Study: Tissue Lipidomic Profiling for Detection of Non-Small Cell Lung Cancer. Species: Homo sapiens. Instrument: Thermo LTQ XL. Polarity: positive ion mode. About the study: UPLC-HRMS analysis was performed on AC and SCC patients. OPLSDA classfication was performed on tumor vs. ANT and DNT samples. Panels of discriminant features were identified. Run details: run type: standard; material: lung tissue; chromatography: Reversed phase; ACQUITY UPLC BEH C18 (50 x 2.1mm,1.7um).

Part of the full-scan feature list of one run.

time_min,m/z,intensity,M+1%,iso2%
13.53,730.5459,2.2e5,-,-
13.53,449.1176,1.8e5,-,-
13.53,670.6336,1.5e5,-,-
13.55,414.4304,3.9e5,-,-
13.55,678.6390,3.8e5,-,-
13.55,658.5249,2.5e5,-,-
13.55,750.6236,2.3e5,-,-
13.55,447.3460,2.1e5,-,-
13.55,495.3321,1.6e5,-,-
13.55,137.0961,1.6e5,-,-
13.57,723.5075,4.7e5,55,-
13.57,814.6033,3.8e5,-,-
13.57,327.0780,3.8e5,-,-
13.57,607.3904,3.7e5,-,-
13.57,383.3306,3.6e5,-,-
13.57,781.6371,2.8e5,-,-
13.57,227.2117,2.7e5,-,-
13.57,823.5115,2.6e5,-,-
13.57,679.5974,2.5e5,-,-
13.57,512.5039,2.4e5,-,-
13.57,447.3962,2.2e5,-,-
13.57,822.6917,2.0e5,-,-
13.57,204.1231,1.8e5,-,-
13.57,283.2629,1.7e5,-,-
13.59,724.6634,3.7e5,-,-
13.59,741.6369,3.0e5,-,-
13.59,1046.7926,2.8e5,84,-
13.59,162.0705,2.7e5,-,-
13.59,691.5986,2.6e5,-,-
13.59,602.5139,2.6e5,-,-
13.59,338.3205,2.4e5,-,-
13.59,356.3159,2.3e5,-,-
13.59,700.2318,2.0e5,-,-
13.59,399.2359,2.0e5,-,-
13.59,339.2893,1.8e5,-,-
13.59,256.2633,1.7e5,-,-
13.59,551.5039,1.5e5,-,-
13.59,361.3658,1.5e5,-,-
13.61,737.5442,4.9e5,-,-
13.61,665.5822,4.6e5,-,-
13.61,1188.0337,3.6e5,68,-
13.61,443.4042,3.4e5,-,-
13.61,556.5302,3.0e5,-,-
13.61,209.1536,2.1e5,-,-
13.61,633.5069,1.8e5,-,-
13.63,645.5427,2.9e5,-,-
13.63,344.2279,2.8e5,-,-
13.65,710.6477,4.7e5,-,-
13.65,724.5359,3.1e5,-,-
13.65,251.1432,2.2e5,-,-
13.65,374.3029,2.0e5,-,-
13.65,661.5381,2.0e5,-,-
13.65,380.3373,1.8e5,-,-
13.65,815.6060,1.6e5,-,-
13.65,163.1230,1.6e5,-,-
13.67,751.5596,2.8e5,-,-
13.67,365.0816,2.4e5,-,-
13.67,694.6173,2.3e5,-,-
13.67,197.0372,2.0e5,-,-
13.67,163.0978,1.5e5,-,-
13.67,121.1587,1.2e5,-,-
13.69,731.6265,4.9e5,-,-
13.69,780.6324,4.7e5,-,-
13.69,734.5915,3.6e5,-,-
13.69,788.6287,3.5e5,-,-
13.69,658.4115,2.8e5,-,-
13.69,685.5488,2.0e5,-,-
13.69,411.1056,2.0e5,-,-
13.69,577.4802,1.5e5,-,-
13.71,550.6285,3.5e5,47,-
13.71,726.4616,3.5e5,60,-
13.71,710.5927,3.5e5,50,-
13.71,695.6292,3.3e5,-,-
13.71,703.4123,3.1e5,-,-
13.71,283.1751,1.8e5,-,-
13.71,332.3310,1.6e5,-,-
13.73,716.6395,4.5e5,-,-
13.73,707.4909,3.8e5,-,-
13.73,737.5702,3.4e5,-,-
13.73,289.0205,2.4e5,-,-
13.73,113.0601,1.6e5,-,-
13.73,150.1125,1.3e5,-,-
13.75,547.4915,2.0e5,-,-
13.75,474.2854,1.9e5,-,-
13.75,451.3222,1.9e5,-,-
13.75,420.2145,1.6e5,-,-
13.77,702.6364,3.5e5,-,-
13.77,762.6193,3.5e5,-,-
13.77,705.6135,2.2e5,-,-
13.77,172.1525,1.8e5,-,-
13.77,754.6178,1.8e5,-,-
13.77,237.0912,1.6e5,-,-
13.77,192.1382,1.6e5,-,-
13.77,104.1074,1.5e5,-,-
13.79,662.6438,3.0e5,-,-
13.79,789.6695,2.7e5,-,-
13.79,615.4959,2.4e5,-,-
13.79,850.2707,1.8e5,-,-
13.79,158.0965,1.6e5,-,-
13.81,677.5823,3.7e5,-,-
13.81,644.5951,3.2e5,-,-
13.81,622.6132,2.7e5,-,-
13.81,559.5178,2.3e5,-,-
13.81,652.5703,2.3e5,-,-
13.81,788.5868,1.6e5,-,-
13.81,100.0762,1.6e5,-,-
13.81,167.1067,1.3e5,-,-
13.83,707.6303,2.9e5,-,-
13.83,279.2318,1.7e5,-,-
13.83,676.6208,1.6e5,-,-
13.85,684.6505,4.3e5,58,-
13.85,745.6420,4.0e5,48,-
13.85,686.2010,3.7e5,-,-
13.85,801.6366,2.7e5,-,-
13.85,1029.5578,2.7e5,-,-
13.85,584.5613,2.2e5,-,-
13.85,538.5389,2.1e5,-,-
13.85,271.3189,1.7e5,-,-
13.85,1070.7809,1.6e5,-,-
13.87,758.2214,4.8e5,-,-
13.87,767.6544,4.0e5,-,-
13.87,754.6482,2.9e5,-,-
13.87,540.5353,2.6e5,-,-
13.87,134.0713,1.7e5,-,-
13.89,706.6324,4.9e5,-,-
13.89,365.2774,3.2e5,-,-
13.89,867.5139,3.1e5,-,-
13.89,608.4732,2.5e5,-,-
13.89,848.2713,2.5e5,-,-
13.89,669.5533,2.3e5,-,-
13.89,150.0267,1.8e5,-,-
13.89,357.2325,1.8e5,-,-
13.89,666.5864,1.5e5,-,-
13.91,724.5110,2.2e5,-,-
13.91,636.5328,2.0e5,-,-
13.91,821.5547,1.7e5,-,-
13.91,285.0104,1.7e5,-,-
13.93,537.5359,4.9e5,-,-
13.93,814.6525,4.4e5,-,-
13.93,736.6621,3.4e5,-,-
13.93,399.0714,2.2e5,-,-
13.93,414.2696,1.8e5,-,-
13.93,186.1853,1.6e5,-,-
13.93,588.5531,1.4e5,-,-
13.93,435.3638,1.4e5,-,-
13.93,174.1277,1.3e5,-,-
13.95,574.5325,4.6e5,-,-
13.95,181.1014,4.4e5,-,-
13.95,759.2216,3.8e5,-,-
13.95,773.6255,2.2e5,-,-
13.95,186.1125,1.7e5,-,-
13.95,420.2144,1.4e5,-,-
13.97,624.6283,3.4e5,42,-
13.97,646.6118,2.6e5,-,-
13.97,283.1751,2.0e5,-,-
13.97,802.5976,1.8e5,-,-
13.97,246.2426,1.7e5,-,-
13.97,761.2216,1.5e5,-,-
13.99,806.5830,2.8e5,-,-
13.99,184.0639,2.1e5,-,-
13.99,136.0870,2.0e5,-,-
13.99,181.1434,1.8e5,-,-
13.99,339.2893,1.7e5,-,-
13.99,767.1776,1.6e5,-,-
13.99,262.9977,1.6e5,-,-
13.99,265.1954,1.3e5,-,-
14.01,774.6225,4.2e5,39,-
14.02,685.2032,4.6e5,-,-
14.02,780.6648,4.6e5,-,-
14.02,760.2204,2.7e5,-,-
14.02,298.2436,2.2e5,-,-
14.02,449.1178,1.9e5,-,-
14.02,589.4802,1.8e5,-,-
14.02,577.4801,1.5e5,-,-
14.02,237.0913,1.5e5,-,-
14.04,223.1484,4.4e5,-,-
14.04,668.6546,4.3e5,53,-
14.04,624.2360,4.0e5,-,-
14.04,746.6631,3.8e5,55,-
14.04,636.6293,2.3e5,-,-
14.04,151.0353,1.5e5,-,-
14.06,700.2545,3.8e5,-,-
14.06,658.6104,3.7e5,68,-
14.06,587.5489,3.1e5,-,-
14.08,706.6701,4.4e5,42,-
14.08,690.5804,3.8e5,-,-
14.08,688.6217,3.6e5,61,-
14.08,1030.8984,2.7e5,-,-
14.08,209.0964,2.5e5,-,-
14.08,636.9003,2.3e5,-,-
14.08,502.3165,2.3e5,-,-
14.08,612.5926,2.0e5,-,-
14.08,337.3297,1.9e5,-,-
14.08,338.3204,1.9e5,-,-
14.08,382.3313,1.8e5,-,-
14.08,399.2360,1.8e5,-,-
14.08,815.6551,1.6e5,-,-
14.08,473.2652,1.6e5,-,-
14.08,556.4424,1.6e5,-,-
14.10,443.4042,4.8e5,-,-
